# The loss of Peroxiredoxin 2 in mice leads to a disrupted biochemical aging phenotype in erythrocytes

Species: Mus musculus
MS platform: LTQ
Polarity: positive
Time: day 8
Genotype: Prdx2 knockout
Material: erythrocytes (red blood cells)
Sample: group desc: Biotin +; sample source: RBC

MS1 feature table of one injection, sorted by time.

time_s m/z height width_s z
318 575.2 2.4e4 7 -
318 886.7 2.0e4 7 -
318 603.5 1.3e4 2 -
318 337.3 6.4e4 2 -
318 856.4 5.0e4 5 -
318 451.1 4.7e4 5 -
318 506.2 3.8e4 2 -
318 688.3 3.4e4 3 -
318 698.1 3.2e4 5 -
318 873.6 2.8e4 5 -
318 689.2 2.8e4 4 -
318 749.0 2.8e4 5 -
318 716.4 2.5e4 2 -
318 465.1 2.4e4 4 -
318 618.0 2.1e4 3 -
318 791.6 2.0e4 5 -
318 226.4 1.9e4 2 -
318 192.1 1.5e4 7 -
318 458.1 8.5e4 1 -
318 865.0 7.4e4 3 -
318 852.0 6.5e4 3 -
318 722.2 5.7e4 2 -
318 798.0 5.0e4 3 -
318 831.8 4.5e4 7 -
318 700.8 4.2e4 4 -
318 294.2 4.0e4 6 -
318 697.0 3.5e4 3 -
318 669.1 3.2e4 3 -
318 691.1 3.2e4 3 -
318 815.6 2.9e4 4 -
318 500.0 2.6e4 2 -
318 592.5 2.6e4 4 -
318 496.2 2.5e4 7 -
318 755.0 2.2e4 2 -
318 577.5 2.2e4 5 -
318 903.9 2.1e4 3 -
318 497.3 2.0e4 7 -
318 602.5 1.9e4 2 -
318 552.2 1.6e4 4 -
318 672.8 1.5e4 3 -
319 836.0 6.8e4 7 -
319 727.2 6.4e4 4 -
319 256.3 6.4e4 3 -
319 630.5 4.4e4 3 -
319 682.4 2.3e4 6 -
319 800.7 2.0e4 10 -
319 767.4 1.8e4 3 -
319 200.1 7.8e4 3 -
319 828.9 6.1e4 5 -
319 728.0 5.2e4 3 -
319 228.2 3.5e4 8 -
319 751.0 3.2e4 7 -
319 650.8 2.8e4 5 -
319 508.5 2.8e4 4 -
319 182.2 2.8e4 10 -
319 590.2 2.8e4 3 -
319 574.3 2.7e4 5 -
319 844.1 2.1e4 3 -
319 134.2 1.8e4 7 -
319 521.4 1.7e4 5 -
320 587.3 2.5e4 6 -
320 531.6 2.0e4 8 -
320 176.1 1.8e4 9 -
320 615.6 1.6e4 5 -
320 830.7 7.4e4 8 -
320 166.1 6.6e4 31 -
320 286.0 6.4e4 3 -
320 522.6 6.0e4 3 -
320 129.1 5.5e4 30 -
320 511.3 3.8e4 5 -
320 800.0 3.4e4 5 -
320 703.2 2.8e4 2 -
320 532.3 2.8e4 11 -
320 250.2 2.1e4 5 -
320 842.5 2.0e4 4 -
320 116.2 1.4e4 5 -
320 619.5 1.2e4 2 -
321 436.1 8.6e4 1 -
321 292.1 7.6e4 3 -
321 822.6 4.8e4 2 1
321 649.9 4.1e4 5 -
321 739.5 3.7e4 3 -
321 770.1 3.5e4 4 -
321 519.7 3.5e4 4 -
321 758.6 3.5e4 2 1
321 708.4 3.3e4 6 -
321 253.3 3.1e4 6 -
321 365.4 2.4e4 7 -
321 841.3 2.0e4 2 -
321 605.6 1.9e4 2 -
321 686.6 1.9e4 6 -
321 912.7 1.7e4 5 -
321 383.3 7.6e4 4 -
321 805.9 5.8e4 2 1
321 506.2 4.5e4 2 -
321 826.8 4.3e4 8 -
321 505.4 3.3e4 8 -
321 512.3 2.8e4 5 -
321 797.0 2.6e4 2 -
321 723.5 2.6e4 4 -
321 849.6 2.3e4 4 -
321 516.2 2.2e4 5 -
321 762.4 2.1e4 4 -
321 573.8 1.7e4 3 -
321 833.4 7.4e4 3 -
321 371.3 4.0e4 9 -
321 586.2 3.9e4 4 -
321 716.2 3.6e4 2 -
321 187.1 3.4e4 15 -
321 666.8 3.1e4 4 -
321 684.3 2.7e4 2 -
321 704.1 2.5e4 2 -
321 499.6 2.3e4 3 -
321 509.4 2.3e4 3 -
321 821.5 2.1e4 5 -
321 610.4 1.9e4 2 -
321 569.3 1.3e4 3 -
322 785.5 7.5e4 4 1
322 413.4 6.1e4 5 -
322 462.2 4.4e4 3 -
322 651.3 3.3e4 4 -
322 233.4 2.9e4 5 -
322 680.7 2.4e4 4 -
322 711.8 2.4e4 4 -
322 609.9 2.4e4 4 -
322 792.6 2.1e4 4 -
322 794.6 2.1e4 4 -
322 118.4 1.9e4 4 -
322 614.9 1.8e4 4 -
322 271.2 5.7e4 2 -
322 379.3 5.0e4 3 -
322 668.5 4.5e4 2 -
322 437.3 4.3e4 2 -
322 349.3 4.0e4 6 -
322 790.6 3.6e4 6 -
322 638.6 3.2e4 4 -
322 364.2 3.1e4 8 -
322 221.2 2.4e4 5 -
322 510.3 2.1e4 8 -
322 597.3 2.1e4 6 -
322 911.7 1.9e4 2 -
322 226.3 1.4e4 2 -
322 385.3 7.9e4 3 -
322 287.1 7.5e4 2 -
322 386.2 6.5e4 3 -
322 689.1 4.5e4 2 -
322 785.3 4.0e4 5 -
322 788.5 3.7e4 5 -
322 241.2 3.6e4 8 -
322 212.2 2.7e4 15 -
323 300.2 6.8e4 11 -
323 834.6 6.8e4 12 -
323 458.1 6.7e4 2 -
323 387.2 6.5e4 7 -
323 343.3 5.9e4 5 -
323 476.2 5.7e4 2 -
323 309.3 5.5e4 3 -
323 768.5 4.1e4 7 1
323 726.3 3.6e4 8 -
323 720.6 2.9e4 7 -
323 802.5 2.6e4 4 -
323 538.0 2.6e4 4 -
323 743.6 1.8e4 2 -
323 737.9 1.7e4 4 -
323 734.9 1.6e4 4 -
323 577.4 3.6e4 11 -
323 571.4 2.9e4 3 -
323 594.1 2.8e4 5 -
323 254.2 2.7e4 12 -
323 265.2 2.5e4 7 -
323 595.5 2.5e4 5 -
323 127.2 2.2e4 16 -
323 537.4 2.0e4 4 -
323 143.2 1.9e4 8 -
323 193.2 1.9e4 4 -
324 813.5 4.5e4 11 -
324 491.4 4.4e4 2 -
324 239.2 4.3e4 11 -
324 752.6 3.0e4 3 -
324 889.8 2.5e4 4 -
324 170.2 2.5e4 10 -
324 644.8 2.5e4 5 -
324 242.2 2.5e4 12 -
324 713.5 1.9e4 5 -
324 766.2 1.7e4 4 -
324 714.5 1.6e4 5 -
324 619.4 1.5e4 4 -
324 347.9 7.8e4 2 -
324 264.1 6.0e4 2 -
324 465.1 5.3e4 3 -
324 236.2 4.1e4 2 -
324 237.2 3.4e4 4 -
324 467.2 3.3e4 10 -
324 485.3 3.1e4 3 -
324 724.2 2.5e4 3 -
324 730.4 2.5e4 8 -
324 722.3 2.5e4 3 -
324 874.4 2.3e4 3 -
324 881.2 2.1e4 2 -
324 623.9 2.0e4 4 -
324 563.0 1.8e4 2 -
324 409.3 5.3e4 12 -
324 741.4 4.1e4 7 1
324 744.6 3.2e4 3 -
324 845.8 3.1e4 4 -
324 452.3 3.1e4 9 -
324 843.5 3.0e4 10 -
324 745.5 2.5e4 6 -
324 494.2 2.4e4 5 -
325 519.5 8.6e4 2 -
325 410.2 8.1e4 15 -
325 488.2 6.7e4 3 -
325 390.3 5.9e4 7 -
325 746.6 5.8e4 2 1
325 409.2 5.5e4 7 -
325 799.4 4.5e4 4 -
325 493.4 4.2e4 4 -
325 539.4 4.1e4 3 -
325 351.3 4.0e4 4 -
325 778.5 3.5e4 10 -
325 513.6 3.5e4 5 -
325 828.0 3.4e4 4 -
325 757.5 2.9e4 7 -
325 808.3 2.9e4 2 -
325 268.2 2.8e4 16 -
325 687.9 2.4e4 3 -
325 684.0 2.1e4 5 -
325 907.6 2.0e4 2 -
325 137.1 1.8e4 3 -
325 670.3 1.3e4 5 -
325 783.5 6.6e4 5 1
325 316.1 6.3e4 7 -
325 534.3 5.9e4 2 -
325 299.3 5.7e4 16 -
325 317.3 5.2e4 11 -
325 568.3 5.2e4 2 -
325 332.2 4.6e4 4 -
325 828.9 4.1e4 2 -
325 104.2 3.4e4 7 -
325 483.2 3.4e4 3 -
325 540.2 2.7e4 7 -
325 884.5 2.3e4 5 -
325 734.4 2.1e4 12 -
325 902.2 2.1e4 5 -
325 879.4 2.0e4 5 -
325 704.3 1.9e4 2 -
325 603.2 1.8e4 3 -
325 693.8 1.8e4 3 -
325 637.6 1.4e4 5 -
326 263.3 7.9e4 2 -
326 449.4 5.3e4 5 -
326 758.7 5.0e4 3 -
326 512.3 4.0e4 3 -
326 285.3 3.9e4 9 -
326 877.7 3.5e4 9 -
326 625.8 3.3e4 6 -
326 904.8 3.3e4 7 -
326 240.2 3.1e4 12 -
326 772.5 2.9e4 6 -
326 672.6 2.8e4 3 -
326 696.6 2.4e4 4 -
326 743.3 2.4e4 2 -
326 891.5 2.1e4 4 -
326 633.6 2.1e4 3 -
326 162.1 1.7e4 3 -
326 701.2 1.3e4 4 -
326 475.4 8.9e4 2 -
326 438.4 5.7e4 3 -
326 566.2 5.6e4 2 -
326 310.2 3.7e4 2 -
326 848.2 3.4e4 3 -
326 903.9 3.3e4 3 -
326 756.0 3.1e4 3 -
326 712.0 2.8e4 4 -
326 570.3 2.6e4 5 -
326 742.3 2.4e4 5 -
326 496.4 2.3e4 5 -
326 158.3 2.3e4 6 -
326 873.7 2.1e4 3 -
326 379.7 8.6e4 1 -
326 422.1 6.2e4 4 -
326 460.2 6.1e4 2 -
326 505.3 5.0e4 3 -
326 461.3 4.5e4 5 -
326 861.1 3.9e4 2 -
326 775.8 3.8e4 3 -
326 160.3 3.5e4 6 -
326 518.2 2.5e4 6 -
326 795.7 2.5e4 8 -
327 165.0 8.4e4 23 -
327 542.3 7.4e4 2 1
327 740.3 7.3e4 9 -
327 854.5 5.6e4 4 -
327 480.3 5.2e4 4 -
327 462.6 4.7e4 3 -
327 283.2 4.6e4 5 -
327 511.3 4.6e4 4 -
327 876.6 4.5e4 14 -
327 898.5 3.5e4 2 -
327 710.8 3.2e4 5 -
327 870.7 3.0e4 4 -
327 564.3 2.3e4 4 -
327 233.3 2.3e4 3 -
327 600.2 2.1e4 8 -
327 148.2 2.0e4 14 -
327 766.3 6.5e4 2 1
327 836.8 6.2e4 2 -
327 655.0 5.2e4 2 -
327 841.6 2.6e4 4 -
327 901.2 2.2e4 3 -
327 796.8 2.2e4 5 -
327 473.5 2.2e4 2 -
327 922.4 2.1e4 5 -
328 379.1 7.4e4 1 -
328 595.3 7.0e4 2 1
328 639.5 6.4e4 3 1
328 683.5 6.3e4 2 -
328 727.5 5.3e4 3 -
328 553.5 5.2e4 2 -
328 719.4 4.4e4 6 -
328 652.6 2.6e4 5 -
328 468.1 7.7e4 4 -
328 453.3 6.7e4 11 -
328 723.6 6.1e4 3 1
328 408.4 4.7e4 3 -
328 646.9 4.5e4 3 -
328 499.3 3.9e4 1 -
328 490.2 3.8e4 7 -
328 311.2 3.5e4 6 -
328 870.1 3.3e4 4 -
328 644.5 3.0e4 3 -
328 567.6 2.6e4 10 -
328 703.6 2.5e4 9 -
328 789.9 2.0e4 4 -
328 511.6 6.6e4 3 -
328 825.2 4.7e4 5 -
328 326.3 4.3e4 7 -
328 780.2 3.9e4 3 -
328 563.3 2.6e4 3 -
328 875.7 2.6e4 7 -
328 350.3 2.3e4 7 -
328 623.4 2.1e4 3 -
328 713.0 1.7e4 6 -
328 134.1 1.7e4 3 -
329 826.5 8.9e4 4 1
329 375.3 8.5e4 3 -
329 322.3 7.6e4 3 -
329 850.6 7.3e4 2 1
329 823.6 5.5e4 3 -
329 738.5 3.3e4 2 -
329 715.8 3.2e4 5 -
329 737.8 3.1e4 2 -
329 628.3 3.1e4 3 -
329 821.2 3.1e4 2 -
329 437.2 2.6e4 9 -
329 759.4 2.4e4 4 -
329 689.5 2.4e4 4 -
329 755.1 2.2e4 5 -
329 328.2 7.0e4 8 -
329 717.0 6.8e4 4 -
329 517.4 6.5e4 4 -
329 735.9 4.8e4 4 1
329 483.4 4.5e4 3 -
329 803.9 4.2e4 4 -
329 510.5 4.2e4 4 -
329 341.3 3.8e4 6 -
329 849.6 3.6e4 9 -
329 753.6 3.2e4 5 -
329 863.0 3.2e4 5 -
329 312.3 3.1e4 7 -
329 364.1 3.1e4 6 -
329 858.0 2.9e4 4 -
329 718.7 2.8e4 7 -
329 880.0 2.6e4 4 -
329 923.4 2.6e4 7 -
329 580.9 2.6e4 3 -
329 736.7 1.9e4 3 -
329 176.1 1.8e4 9 -
329 917.5 1.6e4 5 -
329 163.2 1.4e4 4 -
329 509.4 4.3e4 5 -
329 462.2 4.0e4 5 -
329 513.3 3.3e4 6 -
329 388.2 3.1e4 10 -
329 624.6 2.8e4 4 -
329 732.1 2.7e4 2 -
329 760.6 2.5e4 5 -
329 750.3 2.0e4 2 -
329 618.6 2.0e4 6 -
329 678.6 1.8e4 2 -
330 321.2 6.3e4 4 -
330 168.1 6.2e4 23 -
330 844.5 5.7e4 4 -
330 842.6 5.7e4 4 1
330 435.2 5.4e4 3 -
330 269.2 3.8e4 5 -
330 550.4 3.5e4 4 -
330 798.4 3.4e4 7 -
330 781.9 3.2e4 2 -
330 191.1 2.9e4 10 -
